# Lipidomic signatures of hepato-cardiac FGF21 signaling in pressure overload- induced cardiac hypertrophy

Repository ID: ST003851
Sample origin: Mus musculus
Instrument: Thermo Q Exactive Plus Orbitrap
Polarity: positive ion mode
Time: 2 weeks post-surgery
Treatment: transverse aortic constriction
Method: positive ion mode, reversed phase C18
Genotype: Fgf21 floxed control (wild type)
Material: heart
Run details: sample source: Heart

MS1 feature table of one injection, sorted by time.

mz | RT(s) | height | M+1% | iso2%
525.8717 | 150 | 1.9e5 | 63 | -
369.3514 | 151 | 9.8e4 | - | -
641.5290 | 151 | 7.8e4 | 46 | -
655.5448 | 151 | 7.3e4 | 46 | -
340.3934 | 152 | 1.1e5 | - | -
695.5572 | 154 | 8.4e4 | - | -
390.3034 | 155 | 1.0e5 | - | -
478.4103 | 155 | 3.0e5 | 26 | -
455.3343 | 155 | 2.6e5 | 21 | -
415.3417 | 155 | 1.7e5 | 26 | -
492.4258 | 155 | 1.2e5 | 30 | -
450.3789 | 155 | 1.2e5 | - | -
310.3101 | 155 | 8.2e4 | - | -
284.2944 | 156 | 2.0e5 | 18 | -
574.3845 | 156 | 1.6e5 | 30 | -
512.3950 | 157 | 7.9e4 | - | -
454.4254 | 158 | 1.8e5 | 28 | -
195.1227 | 158 | 1.5e5 | - | -
466.3679 | 158 | 7.8e5 | 35 | 5
525.8717 | 158 | 8.4e4 | 80 | -
456.4047 | 159 | 8.4e5 | 29 | 4
578.4183 | 159 | 2.0e5 | 30 | -
513.8427 | 159 | 1.5e5 | - | -
482.4205 | 162 | 3.8e5 | 33 | -
458.4721 | 163 | 3.8e5 | 30 | -
628.1954 | 163 | 3.6e5 | 49 | 27
656.2267 | 163 | 1.0e5 | 59 | 30
227.2061 | 163 | 7.0e4 | - | -
598.4108 | 165 | 2.4e5 | 37 | -
321.1475 | 165 | 2.2e5 | - | -
510.3559 | 165 | 7.8e4 | - | -
468.4414 | 166 | 2.1e5 | 30 | -
458.4205 | 173 | 1.3e5 | 26 | -
450.4306 | 174 | 9.8e5 | 30 | -
618.4291 | 174 | 9.6e4 | - | -
468.4412 | 175 | 1.7e5 | 24 | -
195.1228 | 175 | 1.6e5 | - | -
511.2559 | 175 | 1.1e5 | - | -
320.2064 | 175 | 1.0e5 | - | -
443.2681 | 176 | 6.5e5 | 22 | -
769.6480 | 176 | 7.5e5 | 45 | 9
359.3154 | 176 | 7.2e5 | 22 | -
770.5358 | 176 | 6.4e5 | 46 | -
341.3047 | 176 | 5.7e5 | 21 | -
746.5959 | 176 | 5.4e5 | - | -
801.5767 | 176 | 4.7e5 | 45 | -
194.1175 | 176 | 4.2e5 | - | -
185.9834 | 176 | 4.1e5 | - | -
742.6369 | 176 | 3.2e5 | - | -
453.2536 | 176 | 2.9e5 | 22 | -
376.3421 | 176 | 2.8e5 | 19 | -
184.9856 | 176 | 2.4e5 | - | -
175.9545 | 176 | 2.3e5 | - | -
427.2905 | 176 | 2.2e5 | 27 | -
437.1935 | 176 | 2.0e5 | - | -
763.5659 | 176 | 1.9e5 | - | -
768.6513 | 176 | 1.7e5 | - | -
174.9567 | 176 | 1.7e5 | - | -
229.2273 | 176 | 1.6e5 | - | -
838.5601 | 176 | 9.9e4 | - | -
792.5178 | 176 | 9.4e4 | 60 | -
186.9809 | 176 | 9.0e4 | - | -
290.1595 | 176 | 8.5e4 | - | -
201.9756 | 176 | 8.1e4 | - | -
785.5993 | 176 | 8.0e4 | - | -
202.9735 | 176 | 7.9e4 | - | -
754.5022 | 176 | 7.5e4 | - | -
330.3365 | 176 | 7.5e4 | - | -
460.2583 | 176 | 7.4e4 | - | -
334.1854 | 176 | 7.3e4 | - | -
741.5823 | 176 | 6.9e4 | - | -
472.2843 | 176 | 6.7e4 | - | -
783.6636 | 178 | 6.7e5 | 44 | 11
782.6670 | 178 | 1.4e5 | - | -
318.1907 | 178 | 1.4e5 | - | -
382.3312 | 178 | 8.3e4 | - | -
358.3676 | 178 | 6.8e4 | - | -
571.4297 | 180 | 8.1e4 | - | -
478.3890 | 183 | 1.6e6 | 32 | 4
450.3576 | 183 | 1.3e6 | 28 | -
492.4046 | 183 | 1.3e6 | 31 | -
413.2661 | 183 | 5.9e5 | 29 | -
464.3735 | 183 | 3.4e5 | 28 | -
549.4162 | 183 | 8.4e4 | - | -
167.0339 | 183 | 6.9e4 | - | -
195.1227 | 183 | 1.5e5 | - | -
539.4424 | 185 | 1.1e5 | - | -
394.3679 | 186 | 3.2e5 | 23 | -
371.3153 | 187 | 3.5e5 | 25 | -
416.3732 | 187 | 2.2e5 | 25 | -
430.3889 | 187 | 1.5e5 | 24 | -
566.4181 | 187 | 1.0e5 | 36 | -
538.4232 | 188 | 1.2e5 | 28 | -
470.4192 | 189 | 1.3e5 | 32 | -
494.3599 | 189 | 2.3e5 | 28 | -
483.4148 | 189 | 8.5e4 | - | -
195.1225 | 190 | 1.4e5 | - | -
489.8702 | 190 | 1.1e5 | 65 | -
645.4468 | 190 | 6.9e4 | 84 | -
667.4600 | 191 | 1.5e5 | 87 | -
440.3580 | 192 | 1.3e5 | 25 | -
800.6454 | 192 | 1.2e5 | - | -
694.3994 | 194 | 1.3e6 | 35 | -
665.3482 | 194 | 1.3e6 | 32 | -
643.2919 | 194 | 6.5e5 | 29 | -
736.4092 | 194 | 4.6e5 | 40 | -
736.4451 | 194 | 4.1e5 | 38 | -
652.3523 | 194 | 2.1e5 | - | -
195.1225 | 194 | 1.5e5 | - | -
496.3758 | 195 | 7.7e4 | - | -
822.5646 | 196 | 2.8e5 | 51 | -
693.5773 | 196 | 1.2e5 | - | -
486.5031 | 197 | 4.4e5 | 38 | -
458.4203 | 198 | 7.5e5 | 30 | -
820.5488 | 198 | 1.8e5 | 53 | -
756.6196 | 198 | 2.1e5 | - | -
844.6723 | 198 | 7.2e4 | - | -
560.4232 | 199 | 1.9e5 | - | -
490.4253 | 199 | 1.8e5 | 33 | -
195.1226 | 199 | 1.4e5 | - | -
526.4105 | 199 | 1.1e5 | - | -
667.4606 | 199 | 7.7e4 | 97 | -
411.3441 | 200 | 1.5e5 | - | -
651.6033 | 200 | 1.0e5 | - | -
406.3886 | 200 | 6.8e4 | - | -
312.3254 | 200 | 6.8e4 | - | -
662.4099 | 201 | 1.5e5 | - | -
676.4259 | 201 | 8.4e4 | - | -
759.5648 | 202 | 8.9e5 | 46 | 30
881.5888 | 202 | 7.8e4 | - | -
450.3937 | 202 | 7.8e4 | - | -
225.2089 | 205 | 2.7e5 | 12 | 33
512.4677 | 205 | 8.0e4 | - | -
576.4187 | 205 | 1.2e5 | - | -
800.6462 | 205 | 1.1e5 | 40 | -
712.5940 | 206 | 3.3e5 | 38 | -
546.4083 | 206 | 3.0e5 | 35 | -
211.1934 | 206 | 2.2e5 | - | -
584.4527 | 206 | 1.8e5 | - | -
560.4236 | 206 | 1.6e5 | - | -
459.3027 | 206 | 8.8e4 | - | -
822.5651 | 208 | 1.6e5 | 54 | -
368.4247 | 209 | 1.0e6 | 26 | -
458.4205 | 209 | 3.1e5 | 27 | -
195.1228 | 209 | 1.4e5 | - | -
820.5490 | 209 | 1.4e5 | 48 | -
838.5595 | 210 | 2.5e5 | 48 | -
239.2246 | 211 | 1.2e5 | - | -
749.5459 | 211 | 8.3e4 | - | -
385.2733 | 212 | 1.1e6 | 28 | -
884.5436 | 212 | 8.5e5 | 54 | 16
889.4991 | 212 | 2.5e5 | 57 | 22
867.5172 | 212 | 1.6e5 | 54 | -
912.5749 | 212 | 1.3e5 | 51 | -
911.4807 | 212 | 8.9e4 | 57 | -
926.5907 | 212 | 7.5e4 | 62 | -
580.4338 | 213 | 1.1e6 | 30 | 6
702.2136 | 213 | 4.2e5 | 59 | -
774.5643 | 213 | 2.1e5 | 52 | -
195.1227 | 213 | 1.5e5 | - | -
759.5645 | 213 | 8.9e4 | - | -
213.1904 | 213 | 8.0e4 | - | -
420.2952 | 213 | 7.9e4 | - | -
602.4154 | 213 | 7.2e4 | - | -
476.3215 | 213 | 7.0e4 | - | -
497.4673 | 213 | 1.7e6 | 31 | -
410.3624 | 213 | 1.2e6 | 26 | -
511.4831 | 213 | 8.5e5 | 33 | -
455.4203 | 213 | 5.7e5 | - | -
606.4491 | 213 | 3.3e5 | 35 | -
469.4360 | 213 | 3.1e5 | - | -
756.6191 | 213 | 1.5e5 | - | -
154.1224 | 213 | 1.4e5 | - | -
483.4517 | 213 | 1.2e5 | - | -
462.3059 | 213 | 8.7e4 | - | -
668.5671 | 215 | 5.0e5 | 37 | -
312.3255 | 215 | 1.0e5 | - | -
484.4358 | 216 | 2.8e5 | 31 | -
510.4517 | 216 | 1.4e5 | 33 | -
705.5775 | 216 | 1.0e5 | - | -
772.5484 | 216 | 8.8e4 | 42 | -
337.2729 | 216 | 7.3e4 | - | -
464.3735 | 217 | 6.9e4 | - | -
790.5592 | 217 | 1.1e5 | - | -
478.4255 | 219 | 1.0e5 | - | -
860.5439 | 222 | 1.3e5 | 53 | -
361.2732 | 222 | 8.7e4 | - | -
338.3412 | 223 | 1.8e6 | 24 | 3
712.5938 | 223 | 1.8e5 | 38 | -
410.3180 | 224 | 4.2e5 | 31 | -
468.3714 | 224 | 1.1e5 | - | -
624.5418 | 224 | 6.6e5 | 37 | -
886.5604 | 227 | 1.6e5 | 54 | -
387.2893 | 227 | 1.2e5 | - | -
854.5391 | 227 | 6.7e4 | 49 | -
473.2648 | 227 | 1.9e5 | 31 | -
360.2378 | 227 | 1.3e5 | - | -
366.2481 | 227 | 1.0e5 | - | -
784.5283 | 228 | 1.6e5 | 45 | -
376.2326 | 228 | 1.1e5 | - | -
